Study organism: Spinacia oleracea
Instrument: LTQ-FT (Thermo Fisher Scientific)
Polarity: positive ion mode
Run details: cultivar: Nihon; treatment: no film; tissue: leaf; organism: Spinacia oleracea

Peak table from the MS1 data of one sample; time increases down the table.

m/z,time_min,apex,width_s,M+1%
1262.823,43.15,1.3e4,16,67
1105.668,43.15,1.0e4,30,-
460.705,43.15,9.5e3,24,-
173.450,43.15,7.2e3,14,-
1128.619,43.18,1.7e4,16,69
786.603,43.18,1.4e4,433,-
368.566,43.18,7.4e3,22,-
236.184,43.21,2.3e4,22,-
520.329,43.21,1.8e4,14,-
1039.676,43.21,9.5e3,13,62
309.998,43.27,1.8e4,39,-
921.377,43.27,9.0e3,20,-
691.070,43.33,1.3e4,14,-
789.791,43.33,1.0e4,14,-
541.617,43.33,9.2e3,17,-
614.286,43.36,1.2e4,19,-
552.858,43.36,1.0e4,10,-
693.451,43.36,8.4e3,147,-
394.903,43.36,8.1e3,21,-
921.418,43.36,7.3e3,14,-
691.028,43.40,1.7e4,14,-
552.827,43.40,1.6e4,12,-
789.745,43.40,1.3e4,11,-
460.693,43.40,1.2e4,18,-
394.881,43.40,1.1e4,15,-
502.574,43.40,1.1e4,42,-
425.257,43.40,1.0e4,12,-
921.365,43.40,8.4e3,22,-
368.555,43.40,8.3e3,18,-
236.184,43.47,2.1e4,22,11
745.494,43.47,1.8e4,485,-
614.265,43.47,1.4e4,18,-
1105.648,43.47,9.7e3,18,-
309.998,43.53,1.7e4,10,19
552.866,43.53,1.1e4,14,-
394.897,43.57,1.0e4,28,-
381.036,43.63,8.4e3,50,-
425.259,43.67,8.4e3,30,-
460.695,43.67,7.9e3,24,-
394.885,43.70,8.8e3,34,-
308.001,43.73,1.7e4,50,-
541.617,43.73,1.0e4,18,-
551.854,43.77,1.1e4,75,-
572.477,43.77,9.4e3,212,-
460.687,43.77,7.8e3,20,-
425.251,43.77,7.0e3,14,-
746.627,43.80,7.5e3,325,-
691.037,43.83,1.6e4,16,-
614.255,43.83,1.5e4,18,-
552.830,43.83,1.3e4,20,-
394.882,43.83,9.6e3,12,-
921.375,43.83,8.1e3,16,-
394.892,43.90,8.4e3,20,-
517.338,43.90,7.8e3,12,-
502.564,43.93,8.9e3,22,-
309.998,43.96,1.7e4,30,-
552.846,43.96,9.9e3,17,-
502.592,43.96,8.6e3,47,-
614.272,44.00,1.2e4,13,-
614.294,44.03,1.3e4,20,-
614.281,44.06,1.1e4,10,-
1222.793,44.06,8.1e3,23,88
733.615,44.09,1.8e4,369,-
691.064,44.09,1.6e4,14,-
614.287,44.09,1.6e4,12,-
394.902,44.09,9.6e3,10,-
502.600,44.09,9.0e3,14,-
460.717,44.09,8.0e3,8,-
425.278,44.09,7.7e3,12,-
394.907,44.12,8.5e3,16,-
819.523,44.12,7.8e3,172,-
614.261,44.16,1.2e4,10,-
691.079,44.19,1.4e4,18,-
552.867,44.19,1.1e4,16,-
460.724,44.19,7.7e3,14,-
425.284,44.19,7.5e3,26,-
614.303,44.22,1.2e4,12,-
502.593,44.26,8.6e3,6,-
425.271,44.26,7.3e3,22,-
834.542,44.29,2.1e4,326,-
614.310,44.32,1.3e4,14,-
552.881,44.32,1.1e4,18,-
789.821,44.32,1.0e4,18,-
425.296,44.32,7.3e3,26,-
502.620,44.32,7.1e3,22,-
691.064,44.46,1.2e4,8,-
614.283,44.46,1.2e4,8,-
350.117,44.53,2.2e4,18,-
236.184,44.53,2.1e4,28,-
691.038,44.53,1.1e4,8,-
552.833,44.53,8.9e3,10,-
311.995,44.53,8.1e3,54,-
502.580,44.53,7.0e3,10,-
691.055,44.56,1.5e4,10,-
394.895,44.56,9.3e3,16,-
571.474,44.60,2.1e4,230,-
790.562,44.60,1.8e4,351,-
308.001,44.70,1.8e4,32,-
614.285,44.70,1.4e4,24,-
502.598,44.70,8.2e3,16,-
791.565,44.73,9.7e3,233,-
552.836,44.73,7.8e3,10,-
743.463,44.76,8.7e3,366,-
460.716,44.76,7.7e3,26,-
425.275,44.80,8.6e3,30,-
614.297,44.83,1.0e4,12,-
759.630,44.83,9.9e3,361,-
552.868,44.86,7.9e3,10,-
350.117,44.90,1.8e4,18,26
691.058,44.90,1.4e4,52,-
855.504,44.90,9.1e3,132,-
236.184,44.96,2.1e4,26,-
309.998,44.96,1.8e4,62,-
394.895,45.00,8.6e3,14,-
1105.670,45.00,8.5e3,36,-
887.568,45.00,7.2e3,32,-
381.036,45.03,1.0e4,99,-
921.401,45.03,8.4e3,58,-
541.616,45.06,7.9e3,26,-
614.254,45.06,7.0e3,14,-
552.840,45.10,1.1e4,22,-
1382.048,45.10,8.8e3,14,-
921.386,45.10,8.2e3,22,-
394.890,45.13,8.1e3,26,-
552.833,45.13,7.9e3,18,-
691.044,45.16,1.3e4,14,-
614.263,45.16,1.3e4,16,-
789.761,45.16,1.1e4,18,-
1105.653,45.16,8.5e3,12,-
502.578,45.16,7.9e3,14,-
737.497,45.20,1.2e4,64,26
308.001,45.30,1.8e4,12,-
812.419,45.30,9.0e3,48,-
502.591,45.33,8.9e3,58,-
394.896,45.33,7.7e3,44,-
691.068,45.40,1.4e4,20,-
614.284,45.40,1.3e4,38,-
552.858,45.40,1.3e4,22,-
1105.690,45.40,9.4e3,24,-
921.416,45.40,8.7e3,22,-
394.901,45.40,8.3e3,20,-
460.715,45.40,7.3e3,16,-
425.278,45.40,7.2e3,14,-
736.493,45.43,2.7e4,68,-
308.001,45.43,2.1e4,32,-
236.184,45.47,2.1e4,40,-
614.297,45.54,1.1e4,24,-
552.867,45.54,9.1e3,26,-
425.284,45.54,7.6e3,14,-
789.776,45.57,1.2e4,75,-
425.267,45.57,9.2e3,14,-
1382.068,45.57,8.2e3,26,-
1105.646,45.57,7.3e3,14,-
614.274,45.60,1.4e4,48,-
552.848,45.60,1.3e4,70,-
394.893,45.60,8.0e3,16,-
541.616,45.60,7.9e3,83,68
921.400,45.64,8.2e3,14,-
309.998,45.67,1.9e4,39,-
506.325,45.67,1.5e4,16,-
691.034,45.67,1.4e4,14,-
552.831,45.67,9.7e3,12,-
394.884,45.67,8.3e3,12,-
502.576,45.67,7.7e3,10,-
614.263,45.77,8.4e3,6,-
541.282,45.80,2.2e4,18,-
236.184,45.84,1.8e4,12,-
614.297,45.84,1.3e4,16,-
552.868,45.84,1.2e4,18,-
394.909,45.84,9.3e3,20,-
350.117,45.87,2.1e4,75,-
614.308,45.87,1.5e4,8,-
691.081,45.87,1.4e4,30,-
552.878,45.87,1.2e4,8,-
789.818,45.87,1.2e4,10,-
921.438,45.87,9.7e3,6,-
425.292,45.87,8.7e3,8,-
394.915,45.87,7.9e3,6,-
460.727,45.87,7.9e3,14,-
460.733,45.87,7.6e3,12,-
311.995,45.87,7.3e3,63,-
789.803,45.90,1.1e4,20,-
236.184,45.97,2.1e4,8,-
691.061,45.97,1.4e4,12,-
496.341,45.97,1.0e4,24,-
614.281,46.01,1.4e4,14,-
789.775,46.01,1.1e4,18,-
394.898,46.01,9.8e3,22,-
425.275,46.01,8.5e3,14,-
1105.673,46.01,8.2e3,20,-
368.572,46.01,7.1e3,12,-
308.001,46.04,1.7e4,14,-
552.837,46.04,8.7e3,10,-
691.040,46.07,9.5e3,16,-
614.262,46.07,9.3e3,10,-
691.028,46.17,1.3e4,10,-
789.739,46.17,9.4e3,16,-
552.825,46.17,9.4e3,20,-
1182.661,46.17,7.5e3,249,-
394.879,46.17,7.2e3,20,-
